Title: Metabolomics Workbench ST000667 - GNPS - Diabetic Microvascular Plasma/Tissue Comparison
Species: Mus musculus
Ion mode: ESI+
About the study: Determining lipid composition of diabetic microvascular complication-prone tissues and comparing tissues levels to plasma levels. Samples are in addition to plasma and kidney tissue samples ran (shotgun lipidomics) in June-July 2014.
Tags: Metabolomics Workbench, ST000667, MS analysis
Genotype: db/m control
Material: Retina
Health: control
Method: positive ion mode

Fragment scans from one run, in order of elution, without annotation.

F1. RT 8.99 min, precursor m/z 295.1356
116.968 66
134.980 7
152.988 2
195.036 97
237.082 100
295.138 4

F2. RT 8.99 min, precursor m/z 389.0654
116.968 30
134.978 5
152.990 2
195.035 100
371.054 21
389.066 7

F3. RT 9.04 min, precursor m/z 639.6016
59.062 17
195.037 5
339.288 3
445.252 21
532.477 5
581.317 2
604.539 12
639.602 100

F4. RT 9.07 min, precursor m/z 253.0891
59.063 41
88.939 4
114.952 4
116.968 77
134.978 6
152.991 4
195.036 100
253.090 10

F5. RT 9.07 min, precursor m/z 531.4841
81.073 1
123.117 7
195.036 11
237.082 12
237.102 2
253.086 1
279.093 1
295.137 2
341.975 1
393.211 1
473.130 4
473.351 2
494.945 8
531.485 100

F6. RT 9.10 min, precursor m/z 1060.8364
184.072 4
1002.784 100
1060.836 22

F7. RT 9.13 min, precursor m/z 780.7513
59.063 5
217.021 1
222.049 3
223.047 6
237.039 1
237.081 1
238.046 5
239.051 2
272.053 1
389.302 1
392.288 1
463.298 1
474.322 1
475.336 4
491.331 2
493.348 1
507.409 1
518.468 3
518.492 2
535.471 1
586.527 1
603.535 3
704.706 7
722.679 2
744.478 1
745.592 5
745.613 13
745.637 21
762.636 2
762.729 1
763.627 9
763.659 1
763.712 2
780.750 100

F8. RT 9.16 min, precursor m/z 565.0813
116.969 2
195.036 21
268.950 3
310.994 6
329.008 12
353.044 3
371.053 100
565.086 8

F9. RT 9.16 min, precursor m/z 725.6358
59.063 30
195.037 3
364.260 1
413.263 1
531.482 3
627.544 2
665.501 2
666.477 1
725.640 100

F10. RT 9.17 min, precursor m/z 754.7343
59.063 10
117.038 2
195.031 2
362.271 1
381.323 2
399.332 3
407.333 4
425.335 2
425.353 2
453.358 1
455.355 7
481.368 9
523.475 10
560.488 3
577.531 4
673.238 2
694.872 1
695.459 4
696.646 4
696.678 3
718.717 2
719.593 31
719.646 1
754.736 100

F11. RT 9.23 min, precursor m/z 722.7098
59.064 21
369.360 4
397.328 8
409.338 3
423.335 3
425.368 7
437.347 4
451.355 6
451.376 5
479.412 13
521.452 3
521.478 3
575.512 8
579.352 3
603.534 6
607.562 9
625.488 3
645.271 5
664.553 6
664.644 5
680.612 7
687.632 12
687.695 4
704.669 9
704.727 3
705.498 23
705.529 3
705.602 3
705.647 3
705.722 3
722.703 100

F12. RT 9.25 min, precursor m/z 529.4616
59.062 1
134.981 2
147.049 2
161.093 2
165.051 1
179.114 2
195.036 5
203.105 5
203.181 1
205.116 1
217.012 1
217.023 4
219.174 7
219.201 1
221.120 1
232.983 2
233.190 4
235.170 16
253.080 1
259.169 5
335.119 23
335.216 4
417.331 4
469.065 3
469.285 3
473.193 1
487.447 15
487.467 2
529.459 100

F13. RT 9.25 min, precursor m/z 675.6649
360.352 50
640.627 100
658.639 3
675.665 11

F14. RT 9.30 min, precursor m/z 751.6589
59.065 13
85.101 1
89.059 1
89.069 1
116.965 2
482.443 5
557.540 8
674.676 4
682.645 3
683.617 1
691.303 4
734.550 7
734.570 4
751.661 100

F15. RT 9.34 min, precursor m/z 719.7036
59.063 15
60.060 1
60.068 1
111.124 1
281.284 2
604.529 3
604.556 2
640.608 4
640.641 3
641.619 12
642.626 1
670.643 2
719.700 100

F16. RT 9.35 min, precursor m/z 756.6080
337.241 14
355.250 4
355.259 1
483.371 4
517.474 1
601.532 1
696.585 33
697.485 2
714.593 2
721.553 1
756.602 100

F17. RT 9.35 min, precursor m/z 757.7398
83.089 6
100.113 68
195.035 6
337.244 22
338.227 5
338.251 15
517.979 4
531.972 6
532.497 78
637.533 8
696.594 19
697.589 100
699.484 15
715.602 15
755.274 4

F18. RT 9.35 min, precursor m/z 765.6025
59.063 5
343.257 9
343.276 3
344.251 3
580.509 12
580.558 3
680.621 100
683.588 5
683.625 16
683.664 3
703.605 46
703.643 3
748.708 3
765.595 95

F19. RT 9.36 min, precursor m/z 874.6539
217.017 42
545.500 5
680.618 100
874.645 75

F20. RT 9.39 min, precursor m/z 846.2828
480.924 2
517.472 100
517.969 5
589.493 3
673.477 2
680.616 2
821.736 2
846.286 15

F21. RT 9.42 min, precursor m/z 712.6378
59.064 10
425.353 2
439.392 25
453.396 22
467.415 63
481.428 65
481.467 4
495.440 100
509.458 29
523.473 5
565.517 10

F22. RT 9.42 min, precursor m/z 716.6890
59.063 19
71.087 1
123.115 1
384.998 1
480.549 3
609.249 8
627.261 2
699.591 4
716.694 100

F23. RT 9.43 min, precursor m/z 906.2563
207.032 1
221.084 3
266.998 1
281.051 3
295.103 2
299.062 1
341.017 4
355.070 14
359.028 1
369.122 1
400.984 1
415.037 1
429.088 20
489.057 1
503.109 2
577.126 1
651.145 1
889.235 1
906.260 100

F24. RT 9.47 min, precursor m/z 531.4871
81.071 1
116.969 1
123.117 5
143.117 1
195.035 4
217.018 1
237.083 11
279.094 1
295.138 3
337.108 1
337.146 2
458.393 1
473.110 1
473.159 1
494.944 3
529.790 1
531.487 100

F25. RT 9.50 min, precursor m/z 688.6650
59.062 63
195.037 23
319.222 38
338.342 41
339.346 10
350.343 18
359.354 12
373.375 6
397.223 53
415.317 13
483.364 14
653.412 24
653.453 16
653.628 100
653.670 16
671.434 16
671.498 8
671.543 33

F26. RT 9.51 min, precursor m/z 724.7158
282.273 1
300.288 1
310.313 3
318.304 2
328.321 1
346.331 2
356.355 1
364.267 2
424.449 2
465.385 1
481.417 2
523.471 3
605.540 1
664.459 2
688.694 9
689.658 1
706.709 42
724.716 100

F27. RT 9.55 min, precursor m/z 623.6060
59.061 6
59.069 2
195.034 29
329.002 18
371.052 100
380.764 6
545.282 11
565.083 35
606.515 4
606.621 40
623.614 30

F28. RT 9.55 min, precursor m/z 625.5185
81.070 2
116.970 6
195.038 26
237.085 54
329.004 4
339.281 4
339.294 5
372.054 2
389.055 3
431.109 19
431.136 2
608.608 5
625.518 100

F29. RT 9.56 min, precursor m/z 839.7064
59.063 6
123.109 1
195.030 1
493.419 2
524.467 1
566.496 2
594.518 1
624.498 1
645.613 1
654.560 3
761.522 2
762.498 8
766.692 2
774.538 9
774.577 1
790.656 1
792.529 1
792.557 5
804.634 1
839.704 100

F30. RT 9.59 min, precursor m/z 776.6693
111.119 1
205.194 1
237.219 2
269.209 1
283.226 1
297.241 4
311.254 3
325.281 1
341.016 1
371.106 1
385.261 1
385.278 1
392.292 1
477.393 2
479.411 5
491.406 5
505.423 24
507.431 2
507.465 2
517.407 1
519.440 27
531.433 1
533.458 30
535.479 1
545.468 1
547.488 4
559.461 2
575.502 1
758.735 1
774.647 1
776.674 100

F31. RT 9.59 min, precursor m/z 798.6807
155.070 14
174.135 6
197.073 6
197.087 4
198.081 12
217.021 7
227.058 75
259.080 29
411.053 33
475.002 3
511.362 100
519.430 10
605.084 33
740.706 12
749.623 8
749.654 8
781.643 81
781.692 35

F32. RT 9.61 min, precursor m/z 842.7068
211.204 1
313.287 1
367.275 2
369.307 1
369.318 1
395.312 1
396.323 1
397.299 5
397.335 1
409.353 1
411.308 3
413.289 2
423.312 1
425.325 5
425.342 1
427.304 2
441.321 3
469.347 1
495.441 1
509.465 1
523.426 1
523.475 23
524.685 1
537.473 3
537.495 1
551.506 5
641.558 5
657.577 2
678.622 2
769.721 1
777.553 1
784.577 1
784.601 1
825.677 1
840.001 1
842.708 100

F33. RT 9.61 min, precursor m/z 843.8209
59.063 1
396.319 1
397.295 1
398.302 1
411.316 1
423.338 1
425.330 1
426.331 1
441.321 2
442.331 1
496.432 1
523.467 3
524.476 5
538.486 1
552.501 1
671.573 1
687.659 1
761.708 1
770.731 1
826.720 1
826.816 1
841.110 1
843.823 100

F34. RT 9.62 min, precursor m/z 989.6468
116.969 5
152.994 2
195.036 48
299.007 3
546.007 2
546.520 4
795.633 1
795.668 10
853.797 7
894.512 16
907.708 13
908.519 18
908.553 2
909.557 5
924.584 5
927.663 2
929.446 3
929.489 3
954.599 6
954.636 5
954.841 5
972.599 9
989.658 100

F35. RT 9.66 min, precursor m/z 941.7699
59.063 3
116.969 2
195.036 26
596.476 2
747.584 2
747.622 1
796.601 1
881.581 12
924.730 1
924.755 1
924.792 1
941.764 100

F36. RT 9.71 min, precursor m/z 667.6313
59.063 100
59.069 29
95.086 9
237.086 14
546.496 65
570.446 44

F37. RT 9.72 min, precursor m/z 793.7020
59.063 11
493.437 1
520.445 2
521.445 3
522.430 1
522.469 1
549.475 2
550.482 1
599.596 1
652.536 9
652.572 1
735.569 3
735.594 2
791.112 1
793.699 100

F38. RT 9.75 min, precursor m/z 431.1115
116.968 22
134.978 6
152.993 3
195.037 85
227.171 2
237.085 100
431.113 10

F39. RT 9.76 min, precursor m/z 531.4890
81.071 1
97.102 1
123.118 4
195.036 2
237.082 4
295.140 1
337.100 1
337.133 1
494.945 4
529.792 1
531.488 100

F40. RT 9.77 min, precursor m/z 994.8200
195.037 5
289.290 1
465.355 3
467.347 1
467.365 5
467.391 2
483.357 1
483.372 3
533.423 3
534.425 1
563.430 21
563.470 1
579.420 7
579.455 1
591.459 2
647.553 19
675.552 2
789.644 2
790.661 2
800.743 5
934.578 2
994.823 100
